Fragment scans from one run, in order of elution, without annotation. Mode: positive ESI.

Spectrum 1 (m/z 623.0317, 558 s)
strong (>30%): 477.9850 540.0039 558.0151 623.0314
medium (5-30%): 269.9232 287.9335 289.9312 290.9159 331.9443 333.9410 351.9500 353.9471 373.9556 393.9647 413.9704 415.9667 455.9818 457.9796 475.9888 541.0056
weak (<5%): 125.9642 329.9496

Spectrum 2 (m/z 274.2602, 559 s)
strong (>30%): 274.2614
medium (5-30%): 88.0430 212.2228 254.2336 256.2486
weak (<5%): 100.0442

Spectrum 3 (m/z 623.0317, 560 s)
strong (>30%): 477.9845 540.0035 623.0319
medium (5-30%): 269.9240 289.9301 290.9155 331.9441 351.9491 353.9481 373.9570 393.9635 413.9712 415.9659 455.9828 457.9791 475.9901 541.0070 558.0148
weak (<5%): 291.9264 329.9486 333.9388 391.9677

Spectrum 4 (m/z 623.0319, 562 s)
strong (>30%): 477.9855 540.0038 558.0159 623.0328
medium (5-30%): 269.9221 287.9348 289.9301 290.9143 329.9484 331.9437 351.9516 353.9456 393.9630 395.9586 413.9713 415.9672 455.9837 457.9770 475.9890 541.0082
weak (<5%): 125.9642 373.9544

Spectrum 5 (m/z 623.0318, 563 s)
strong (>30%): 477.9849 540.0039 558.0147 623.0310
medium (5-30%): 125.9639 269.9229 287.9353 289.9307 291.9268 331.9442 333.9396 351.9502 353.9463 393.9641 413.9709 415.9669 455.9824 457.9795 475.9896 541.0068
weak (<5%): 329.9475 352.9379

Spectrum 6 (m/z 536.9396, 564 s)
strong (>30%): 129.0752 263.1237
medium (5-30%): 70.0294 84.0483 120.0530 136.0498 166.0635 169.1115 181.0783 195.0906 197.1091 209.0741 217.1143 226.1376 240.1167 241.1061 245.1124 258.1283 264.1277 326.1599 371.2010 389.1786

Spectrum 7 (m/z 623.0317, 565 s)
strong (>30%): 477.9848 540.0035 558.0151 623.0317
medium (5-30%): 289.9316 331.9439 351.9506 393.9635 413.9696 415.9652 455.9826 457.9777 475.9896 541.0073
weak (<5%): 269.9229 290.9153 311.9362 329.9457 353.9462 373.9555 395.9578 478.9813

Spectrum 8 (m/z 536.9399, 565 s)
strong (>30%): 70.0295 129.0758 169.1113 226.1369 263.1245
medium (5-30%): 84.0479 115.0577 120.0529 136.0491 166.0624 181.0749 181.1115 197.1080 217.1161 240.1186 245.1130 258.1264 261.1082 264.1273 326.1617 371.1645 389.1777

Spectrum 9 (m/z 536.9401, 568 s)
strong (>30%): 70.0301 129.0753 226.1384 263.1240
medium (5-30%): 84.0476 116.0411 120.0529 127.0607 136.0497 143.0554 166.0629 169.1095 171.0545 181.0774 197.1090 217.1159 227.0853 245.1136 264.1303 326.1597 389.1757 511.2593

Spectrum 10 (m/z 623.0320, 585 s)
strong (>30%): 477.9851 540.0032 558.0148 623.0313
medium (5-30%): 289.9308 331.9436 351.9511 373.9559 393.9639 413.9707 415.9656 455.9826 457.9785 475.9893 541.0066
weak (<5%): 269.9231 287.9350 290.9153 329.9473 333.9399 353.9477 395.9604

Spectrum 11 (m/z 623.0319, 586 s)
strong (>30%): 477.9850 540.0037 558.0153 623.0316
medium (5-30%): 287.9344 289.9309 331.9434 351.9509 393.9641 413.9701 415.9664 455.9826 457.9788 475.9894 541.0065
weak (<5%): 269.9234 290.9159 291.9263 329.9475 353.9464 373.9564 395.9596

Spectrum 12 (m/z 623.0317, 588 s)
strong (>30%): 477.9846 540.0032 558.0145 623.0309
medium (5-30%): 289.9299 331.9432 351.9507 393.9636 413.9704 415.9657 455.9823 457.9772 475.9888 541.0051
weak (<5%): 269.9225 287.9340 290.9149 329.9474 333.9400 353.9471 373.9577 395.9579

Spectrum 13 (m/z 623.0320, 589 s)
strong (>30%): 477.9850 540.0038 558.0148 623.0317
medium (5-30%): 269.9226 289.9302 331.9436 351.9512 393.9633 413.9697 415.9667 455.9829 457.9791 475.9897 541.0057
weak (<5%): 287.9341 290.9154 311.9357 333.9386 353.9460 373.9572 395.9598

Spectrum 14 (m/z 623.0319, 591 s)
strong (>30%): 477.9851 540.0039 558.0148 623.0319
medium (5-30%): 269.9227 289.9303 331.9437 351.9510 393.9637 413.9706 415.9666 455.9826 457.9785 475.9896 541.0063
weak (<5%): 287.9342 290.9144 329.9492 333.9400 353.9454 373.9568 395.9601

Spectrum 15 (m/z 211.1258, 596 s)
strong (>30%): 70.0297 98.0291 114.0624 122.9951 138.1017 154.0490 183.1276 211.1255
medium (5-30%): 72.0104 86.0642 104.9828 116.9864 127.0592 130.9759 132.9829 134.9969 137.0463 139.1053 153.0403 155.0547 155.1306 194.0997

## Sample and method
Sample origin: Staphylococcus sp.
Instrument: impact HD
Material: culture extract of skin isolate
Medium: TSB
Extract: SPE HLB, 100% MeOH elution
Setting: human skin isolate
Data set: Human Skin Microbiome Isolates
Tags: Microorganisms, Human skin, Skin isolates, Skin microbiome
